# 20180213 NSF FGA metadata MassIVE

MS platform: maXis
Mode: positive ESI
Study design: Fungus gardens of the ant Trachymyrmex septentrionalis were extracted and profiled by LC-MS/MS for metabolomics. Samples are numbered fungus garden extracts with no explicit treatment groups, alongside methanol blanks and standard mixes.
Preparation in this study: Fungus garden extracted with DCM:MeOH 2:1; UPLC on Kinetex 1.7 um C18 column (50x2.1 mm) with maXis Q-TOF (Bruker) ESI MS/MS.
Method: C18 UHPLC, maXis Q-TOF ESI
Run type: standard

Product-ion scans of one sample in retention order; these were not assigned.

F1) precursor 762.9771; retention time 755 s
214.9145(0.06)  231.1050(0.06)  268.9437(0.05)  314.2888(0.06)  352.8885(0.06)  487.8893(0.06)  502.0030(0.11)  540.0043(0.14)  582.0031(0.07)  602.0170(0.12)  602.1083(0.06)  603.0159(0.11)  675.9606(0.13)  677.8542(0.08)  677.9642(1.00)  678.9680(0.11)  679.9804(0.06)  685.9620(0.06)  693.9589(0.10)  695.9160(0.06)  695.9745(0.38)  696.9808(0.10)  701.9326(0.06)  711.9720(0.05)  721.8778(0.08)  721.9564(0.39)  739.9691(0.25)  740.9524(0.07)

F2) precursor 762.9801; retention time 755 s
123.9766(0.08)  230.8898(0.08)  411.9771(0.08)  419.7650(0.07)  446.7694(0.08)  482.0334(0.08)  519.9797(0.09)  540.0090(0.18)  557.9729(0.08)  602.0301(0.47)  609.9449(0.08)  637.9426(0.11)  675.9705(0.17)  677.9617(1.00)  678.2488(0.07)  678.9690(0.44)  679.9651(0.18)  693.9673(0.18)  695.9757(0.55)  719.9561(0.15)  720.9502(0.08)  721.8867(0.08)  721.9498(0.88)  722.9501(0.20)  737.9338(0.08)  738.9695(0.08)  739.9604(0.18)  740.9764(0.07)

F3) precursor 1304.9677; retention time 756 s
159.9492(0.04)  259.8979(0.05)  260.8812(0.08)  307.8971(0.06)  379.7888(0.06)  382.4627(0.04)  466.8074(0.05)  622.0339(0.10)  683.9499(0.25)  684.9008(0.04)  685.9564(0.13)  695.9722(0.05)  701.8117(0.06)  701.9619(1.00)  702.9657(0.21)  703.9630(0.60)  704.9723(0.12)  711.9553(0.26)  712.9570(0.10)  713.9511(0.14)  714.9578(0.09)  721.9501(0.14)  739.9738(0.12)  807.5108(0.07)  851.8875(0.04)  867.8807(0.05)  1144.4296(0.05)  1304.9609(0.39)

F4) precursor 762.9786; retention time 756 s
164.0023(0.06)  168.0021(0.06)  172.8618(0.08)  173.9853(0.06)  214.9155(0.09)  455.9852(0.06)  491.7460(0.06)  520.0099(0.06)  540.0184(0.21)  546.1317(0.07)  564.0208(0.08)  567.9207(0.06)  570.7906(0.06)  602.0175(0.24)  603.0430(0.06)  663.9475(0.06)  677.9659(1.00)  678.9829(0.14)  679.9777(0.06)  693.9705(0.07)  695.9799(0.51)  696.0950(0.10)  696.9690(0.20)  719.9432(0.14)  720.9430(0.08)  721.9520(0.49)  722.9796(0.08)  739.9733(0.36)

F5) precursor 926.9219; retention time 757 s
174.8923(0.15)  204.0114(0.20)  230.9068(0.16)  233.9058(0.16)  246.8668(1.00)  247.8575(0.16)  248.8986(0.17)  257.8966(0.16)  259.8924(0.28)  260.8915(0.38)  264.8749(0.47)  277.9065(0.16)  278.9087(0.29)  282.8880(0.19)  321.9142(0.14)  432.7750(0.15)  602.0206(0.18)  622.0275(0.22)  705.9882(0.30)  706.9984(0.17)  708.0015(0.17)  721.9531(0.63)  722.9535(0.14)  739.9357(0.14)  763.1197(0.14)  828.4164(0.14)  866.6566(0.13)  882.5026(0.18)

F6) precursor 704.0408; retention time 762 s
220.8629(0.09)  292.8703(0.11)  302.8223(0.08)  308.8064(0.10)  363.7881(0.12)  374.0845(0.13)  393.9265(0.09)  401.2508(0.16)  496.6956(0.11)  520.0616(0.08)  525.6667(0.11)  525.8553(0.10)  536.8600(0.18)  537.1153(0.15)  537.7676(0.10)  540.0097(0.10)  576.6667(0.10)  593.7195(0.08)  593.9629(0.11)  602.0509(0.09)  605.5795(0.09)  644.0123(1.00)  645.0162(0.17)  664.2910(0.13)  685.9612(0.11)  686.0167(0.19)  693.9681(0.09)  704.0326(0.12)

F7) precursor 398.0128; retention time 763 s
113.9658(0.07)  115.9316(0.06)  115.9592(1.00)  116.9630(0.10)  117.9569(0.08)  131.9828(0.05)  133.9695(0.35)  267.9434(0.08)  287.9659(0.09)  288.9735(0.05)  295.9780(0.06)  297.9854(0.06)  298.9690(0.09)  299.9735(0.05)  307.9756(0.10)  308.9792(0.12)  316.9756(0.13)  317.9802(0.05)  318.9846(0.09)  326.9818(0.07)  327.9855(0.11)  328.9809(0.10)  336.9825(0.07)  355.9492(0.06)  356.9757(0.06)  357.9870(0.05)  373.9663(0.07)  393.9814(0.10)

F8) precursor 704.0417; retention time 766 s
186.0252(0.12)  268.8599(0.10)  282.8794(0.16)  322.8107(0.16)  361.8419(0.14)  376.8156(0.14)  392.6910(0.11)  392.7545(0.15)  406.7083(0.12)  420.2906(0.15)  433.7527(0.17)  500.8209(0.17)  501.2186(0.17)  519.1647(0.11)  519.9955(0.14)  557.9939(0.10)  602.0288(0.35)  602.1166(0.15)  603.0301(0.13)  622.0369(0.22)  637.9636(0.11)  644.0096(1.00)  645.0203(0.37)  653.7124(0.13)  659.9101(0.11)  685.9753(0.14)  688.0079(0.10)  694.9807(0.12)

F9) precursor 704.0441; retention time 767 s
126.0513(0.15)  207.8920(0.09)  315.8735(0.11)  319.7861(0.12)  369.8622(0.15)  400.7820(0.11)  437.7021(0.10)  437.7967(0.09)  474.6964(0.11)  478.0192(0.16)  502.6883(0.14)  520.9939(0.12)  540.0128(0.18)  542.7028(0.12)  553.7396(0.15)  554.7101(0.10)  564.6749(0.10)  574.7687(0.09)  582.0438(0.12)  583.0046(0.08)  586.9744(0.08)  616.6906(0.10)  622.0331(0.11)  623.0468(0.12)  644.0095(1.00)  645.0084(0.25)  645.9919(0.10)  695.9580(0.13)

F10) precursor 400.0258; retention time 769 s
111.0475(0.10)  115.9591(1.00)  116.9661(0.11)  117.9599(0.13)  131.9725(0.12)  133.9701(0.55)  203.9973(0.13)  229.9296(0.19)  247.9386(0.16)  269.9367(0.11)  271.9322(0.11)  286.9731(0.09)  289.9384(0.13)  290.9227(0.09)  310.9977(0.09)  311.9467(0.10)  315.9568(0.09)  329.9785(0.12)  333.9366(0.12)  349.9592(0.11)  351.9634(0.11)  355.9530(0.12)  371.9852(0.09)  373.9784(0.08)  393.9712(0.19)  394.9484(0.09)  395.9633(0.09)  397.9616(0.13)

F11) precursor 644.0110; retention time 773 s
125.9898(0.07)  208.8788(0.10)  246.9806(0.12)  250.9338(0.08)  288.9358(0.11)  341.8502(0.11)  352.9420(0.07)  373.9663(0.13)  386.7613(0.09)  391.8634(0.12)  393.9882(0.09)  399.3524(0.07)  415.0012(0.09)  476.9414(0.09)  485.7515(0.10)  506.7846(0.09)  508.7635(0.07)  512.7441(0.08)  529.1812(0.09)  562.0150(0.11)  580.9630(0.07)  582.0221(0.09)  601.9247(0.08)  601.9782(0.09)  602.0209(0.21)  605.0345(0.10)  619.0909(0.10)  644.0150(1.00)

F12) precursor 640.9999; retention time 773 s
262.8781(0.13)  391.9759(0.09)  449.4884(0.14)  502.0028(0.07)  502.7803(0.06)  506.0741(0.05)  519.1889(0.05)  540.0114(0.08)  544.3442(0.13)  544.8398(0.09)  550.3576(0.10)  554.9085(0.11)  562.0091(0.20)  564.4707(0.10)  580.9479(0.11)  582.0402(0.08)  587.8020(0.05)  599.9633(0.06)  602.0314(1.00)  602.1538(0.14)  603.0093(0.11)  622.0366(0.10)  623.0379(0.08)

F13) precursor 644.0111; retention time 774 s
168.0031(0.07)  266.9887(0.10)  268.9148(0.12)  271.8353(0.10)  288.9727(0.15)  310.9984(0.11)  399.1901(0.08)  425.1570(0.16)  473.7073(0.09)  512.7421(0.14)  517.9894(0.07)  520.0071(0.11)  538.0018(0.11)  540.0200(0.07)  542.0379(0.10)  567.6785(0.08)  579.8806(0.07)  582.0212(0.07)  595.9829(0.09)  600.9884(0.11)  602.0200(0.30)  603.0400(0.08)  604.0220(0.11)  637.9498(0.11)  638.9861(0.08)  640.0497(0.07)  641.5137(0.08)  644.0074(1.00)

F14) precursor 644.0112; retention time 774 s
117.9630(0.09)  248.9787(0.07)  297.0105(0.06)  306.8807(0.05)  394.8016(0.06)  412.4822(0.09)  418.8817(0.07)  498.0091(0.07)  498.2687(0.07)  498.6545(0.06)  501.9977(0.06)  518.0079(0.06)  521.9917(0.08)  530.5177(0.09)  532.7202(0.07)  536.4694(0.08)  540.0026(0.10)  562.0018(0.05)  572.9862(0.07)  574.9973(0.08)  582.0031(0.12)  602.0259(0.46)  603.0157(0.10)  610.8851(0.06)  618.1072(0.06)  619.9292(0.06)  620.0585(0.11)  644.0089(1.00)

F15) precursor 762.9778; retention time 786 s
140.0680(0.09)  291.9633(0.11)  308.3470(0.35)  314.0602(0.09)  324.9280(0.10)  416.9476(0.08)  460.8933(0.08)  477.9849(0.08)  478.9398(0.08)  497.9966(0.08)  540.0056(0.29)  556.8227(0.09)  593.9490(0.12)  601.9855(0.11)  602.0308(0.48)  617.9565(0.08)  650.9691(0.10)  675.9683(0.22)  677.9658(1.00)  678.9810(0.14)  685.9561(0.09)  693.9600(0.12)  695.9671(0.43)  705.9855(0.18)  721.9548(0.64)  722.9438(0.09)  739.9639(0.22)  740.0944(0.09)

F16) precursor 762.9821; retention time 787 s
140.0839(0.06)  237.9667(0.07)  360.3484(0.08)  360.8704(0.06)  393.9717(0.07)  395.9751(0.06)  473.8502(0.08)  498.0563(0.07)  521.0038(0.07)  522.0335(0.06)  540.0137(0.12)  602.0248(0.39)  617.9658(0.07)  673.9585(0.08)  675.9480(0.10)  677.8707(0.09)  677.9630(1.00)  678.9684(0.13)  693.9398(0.08)  695.9750(0.40)  696.9660(0.11)  701.9628(0.08)  719.9566(0.09)  721.9576(0.41)  722.9572(0.08)  722.9823(0.08)  737.9744(0.07)  739.9628(0.27)

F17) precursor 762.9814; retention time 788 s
246.9155(0.08)  363.8743(0.08)  405.8846(0.08)  421.9153(0.15)  475.9839(0.09)  477.9772(0.08)  540.0008(0.32)  554.6645(0.08)  565.0143(0.09)  582.0713(0.08)  601.8638(0.08)  602.0340(0.20)  622.0249(0.25)  637.9495(0.14)  645.0139(0.09)  675.9474(0.14)  677.9613(1.00)  678.9710(0.31)  695.9726(0.47)  696.9720(0.12)  701.9634(0.08)  705.9893(0.12)  714.9796(0.10)  719.9622(0.17)  721.9460(0.80)  722.0150(0.12)  737.9549(0.09)  739.9658(0.36)

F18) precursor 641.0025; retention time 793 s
288.9779(0.35)  298.8731(0.18)  306.8798(0.24)  401.0679(0.16)  434.9673(0.21)  442.7148(0.48)  456.9511(0.09)  456.9901(0.18)  466.7683(0.19)  478.7345(0.17)  518.0065(0.15)  534.8179(0.17)  539.9811(0.24)  561.9971(0.13)  602.0203(1.00)  602.0925(0.11)  603.0456(0.39)  619.9537(0.18)  637.9557(0.33)

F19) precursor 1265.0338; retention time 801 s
216.9185(0.09)  400.7950(0.08)  596.8235(0.08)  619.5918(0.08)  622.0306(0.05)  623.0230(0.09)  625.0869(0.10)  644.0063(1.00)  645.0224(0.17)  646.0170(0.09)  1014.4518(0.03)  1079.8220(0.07)  1104.7384(0.04)  1114.8075(0.05)  1118.1858(0.11)  1141.3599(0.06)

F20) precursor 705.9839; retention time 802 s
355.0695(0.11)  394.7934(0.11)  399.9265(0.09)  415.9855(0.10)  433.9583(0.12)  448.1651(0.12)  481.1219(0.09)  496.0320(0.13)  512.9150(0.18)  517.9968(0.13)  520.6966(0.08)  542.8822(0.09)  553.1746(0.09)  566.6493(0.12)  578.9300(0.13)  582.0234(0.27)  592.6381(0.12)  599.9470(0.11)  602.0225(0.46)  622.0186(0.20)  624.0380(0.19)  637.9604(0.11)  641.5021(0.11)  644.0110(1.00)  645.0038(0.26)  685.8673(0.09)  685.9874(0.16)  705.9794(0.85)

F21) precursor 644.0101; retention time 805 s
105.0031(0.08)  140.9753(0.13)  149.0556(0.09)  246.9929(0.12)  406.7891(0.09)  462.2724(0.12)  539.9861(0.06)  540.0044(0.09)  562.0044(0.10)  563.8080(0.10)  579.9489(0.10)  581.9406(0.05)  602.0269(0.32)  603.0263(0.06)  618.9934(0.15)  644.0146(1.00)

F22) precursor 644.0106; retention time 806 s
287.9612(0.15)  288.9974(0.09)  310.9857(0.16)  311.9756(0.11)  332.9862(0.10)  392.8134(0.17)  399.0681(0.11)  401.9889(0.10)  436.7870(0.11)  455.9897(0.20)  460.9793(0.12)  477.9860(0.08)  521.9634(0.09)  521.9965(0.11)  535.9467(0.09)  541.9880(0.14)  558.0112(0.10)  564.9811(0.10)  582.0189(0.18)  602.0191(0.60)  602.0768(0.15)  617.9447(0.09)  637.9637(0.09)  639.9575(0.10)  640.0053(0.14)  640.9701(0.18)  641.0042(0.13)  644.0143(1.00)

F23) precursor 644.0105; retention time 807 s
95.0856(0.13)  221.7898(0.03)  312.9677(0.11)  330.9491(0.07)  334.8225(0.08)  349.8800(0.07)  366.9072(0.05)  393.8986(0.10)  393.9662(0.08)  518.0084(0.11)  534.7348(0.11)  538.0223(0.07)  542.0079(0.09)  558.0371(0.14)  582.0206(0.16)  599.9918(0.06)  602.0256(0.34)  602.0847(0.07)  603.0277(0.24)  619.9556(0.07)  637.9783(0.11)  639.9875(0.11)  644.0111(1.00)

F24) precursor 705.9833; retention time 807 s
133.9849(0.13)  350.9541(0.14)  367.0222(0.15)  457.9785(0.10)  477.9828(0.12)  481.7588(0.11)  482.9803(0.13)  495.4171(0.12)  502.0322(0.11)  509.9599(0.09)  513.9352(0.13)  517.9606(0.09)  518.0179(0.11)  540.0118(0.12)  552.7198(0.10)  565.8021(0.17)  582.0235(0.13)  602.0186(0.15)  602.0685(0.15)  603.0749(0.10)  622.0362(0.18)  638.9752(0.09)  643.8981(0.12)  644.0084(1.00)  645.0074(0.18)  646.0258(0.12)  685.9855(0.11)  705.9855(0.36)

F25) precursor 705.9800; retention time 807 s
186.9625(0.09)  403.8239(0.09)  431.8612(0.13)  436.0357(0.05)  521.0751(0.08)  531.9005(0.10)  540.0098(0.12)  544.6489(0.06)  576.7806(0.14)  581.9992(0.09)  599.8931(0.13)  602.0228(0.23)  622.0415(0.12)  636.5594(0.04)  643.9553(0.07)  644.0087(1.00)  644.8907(0.05)  645.0106(0.17)  656.6820(0.06)  685.9834(0.09)  688.0391(0.19)  688.3530(0.05)  689.9875(0.04)

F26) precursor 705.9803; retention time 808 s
430.8151(0.14)  517.9916(0.09)  519.9980(0.14)  527.0323(0.12)  548.8199(0.08)  554.6560(0.13)  561.0198(0.05)  582.0147(0.17)  602.0093(0.31)  602.0372(0.28)  603.0146(0.16)  620.0082(0.05)  622.0333(0.22)  639.9871(0.31)  644.0018(1.00)  644.0704(0.19)  646.0056(0.10)  648.2836(0.07)  657.9808(0.08)  659.9596(0.20)  660.1697(0.11)  660.9510(0.14)  677.9799(0.07)  685.9856(0.20)  686.9798(0.13)  689.9979(0.09)  704.0076(0.07)

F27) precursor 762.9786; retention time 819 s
140.0797(0.18)  258.9568(0.15)  299.0266(0.13)  330.9587(0.11)  426.9959(0.13)  436.9733(0.13)  443.8926(0.16)  460.9986(0.12)  490.7376(0.24)  520.0052(0.12)  542.0203(0.14)  564.0206(0.14)  602.0234(0.14)  615.9564(0.13)  622.0250(0.18)  625.6334(0.13)  655.9691(0.12)  675.6603(0.19)  675.9755(0.30)  677.9595(1.00)  678.0420(0.12)  695.9696(0.19)  705.9258(0.13)  705.9858(0.16)  721.9474(0.70)  722.0261(0.28)  722.9859(0.18)  739.9554(0.38)

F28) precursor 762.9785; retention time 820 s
228.9797(0.17)  268.9321(0.14)  352.9736(0.14)  458.0102(0.12)  459.9840(0.15)  492.7597(0.11)  540.0281(0.21)  602.0120(0.13)  602.0485(0.16)  613.9510(0.11)  622.0185(0.13)  627.0666(0.11)  633.9457(0.12)  645.0005(0.12)  675.9756(0.21)  677.9706(1.00)  678.2172(0.12)  678.9579(0.22)  685.9772(0.12)  695.9760(0.37)  696.6270(0.11)  705.9658(0.10)  719.9860(0.11)  721.8915(0.15)  721.9526(0.74)  739.9534(0.24)  739.9904(0.20)  740.9785(0.16)

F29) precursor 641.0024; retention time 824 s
319.9948(0.09)  324.8906(0.08)  339.0314(0.15)  395.9811(0.10)  409.0564(0.14)  416.8844(0.04)  436.7415(0.08)  457.2979(0.08)  467.7625(0.06)  500.7290(0.12)  529.6262(0.06)  540.0043(0.07)  561.9143(0.05)  562.0364(0.12)  575.9421(0.08)  582.0296(0.09)  583.0344(0.07)  602.0198(1.00)  603.0240(0.30)  604.0298(0.11)  619.9789(0.08)  621.9579(0.07)  637.9689(0.09)  640.9964(0.19)

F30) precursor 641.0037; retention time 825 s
141.9587(0.23)  269.9736(0.32)  270.9454(0.21)  393.9646(0.12)  413.9895(0.13)  417.7956(0.12)  444.8376(0.12)  477.2542(0.08)  485.1405(0.12)  490.0881(0.08)  492.8686(0.23)  517.9926(0.17)  536.6412(0.09)  560.7201(0.10)  602.0254(1.00)  603.0290(0.32)  617.9539(0.14)  620.6727(0.08)  622.9871(0.16)  634.2491(0.13)
